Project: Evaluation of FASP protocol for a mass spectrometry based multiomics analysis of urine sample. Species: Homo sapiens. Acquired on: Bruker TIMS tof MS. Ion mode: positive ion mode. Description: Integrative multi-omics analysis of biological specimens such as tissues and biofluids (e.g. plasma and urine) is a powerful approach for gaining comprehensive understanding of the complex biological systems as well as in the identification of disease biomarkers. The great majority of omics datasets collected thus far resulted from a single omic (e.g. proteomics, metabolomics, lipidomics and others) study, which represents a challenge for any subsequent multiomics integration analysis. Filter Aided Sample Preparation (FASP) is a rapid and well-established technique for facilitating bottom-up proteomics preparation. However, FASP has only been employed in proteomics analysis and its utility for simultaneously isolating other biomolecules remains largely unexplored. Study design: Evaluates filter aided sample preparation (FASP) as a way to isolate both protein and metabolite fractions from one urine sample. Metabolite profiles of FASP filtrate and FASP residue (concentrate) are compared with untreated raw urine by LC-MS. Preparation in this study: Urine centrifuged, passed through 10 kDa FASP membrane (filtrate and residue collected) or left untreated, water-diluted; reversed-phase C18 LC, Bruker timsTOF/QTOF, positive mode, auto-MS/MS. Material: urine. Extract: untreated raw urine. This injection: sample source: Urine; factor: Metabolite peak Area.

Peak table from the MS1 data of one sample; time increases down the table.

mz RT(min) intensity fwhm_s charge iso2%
180.892 0.95 6.6e3 12 - -
296.808 0.95 3.3e3 10 - -
298.808 0.95 2.3e3 10 - -
254.822 0.96 4.3e3 7 - -
370.744 0.96 1.8e3 11 - -
196.866 0.97 7.1e3 14 - -
372.737 0.97 2.2e3 6 - -
388.710 0.97 1.8e3 8 - -
214.835 0.97 1.8e3 13 - -
312.782 0.98 3.8e3 9 - -
298.805 0.98 2.8e3 5 - -
356.768 0.98 1.8e3 10 - -
354.770 0.98 1.8e3 12 - -
238.850 0.99 5.2e3 10 - -
270.795 0.99 2.8e3 11 - -
98.994 0.99 2.7e3 8 - -
314.778 0.99 2.6e3 13 - -
330.752 0.99 2.0e3 12 - -
306.735 0.99 2.5e3 11 - -
430.700 0.99 1.8e3 9 - -
164.927 1.00 2.8e3 9 - -
288.764 1.02 4.0e3 11 - -
272.791 1.02 3.2e3 11 - -
224.862 1.02 2.9e3 13 - -
180.900 1.03 4.1e3 7 - -
290.761 1.03 2.4e3 11 - -
246.780 1.03 2.1e3 8 - -
254.814 1.04 3.4e3 5 - -
286.767 1.04 3.0e3 12 - -
194.030 1.04 2.4e3 7 - -
83.020 1.05 5.0e3 8 - -
302.741 1.05 2.5e3 9 - -
56.964 1.05 2.2e3 10 - -
244.783 1.05 2.2e3 11 - -
179.015 1.05 2.2e3 9 - -
420.653 1.05 1.8e3 10 - -
144.989 1.05 1.8e3 8 - -
304.738 1.06 4.1e3 10 - -
161.019 1.06 2.4e3 5 - -
189.044 1.06 2.0e3 9 - -
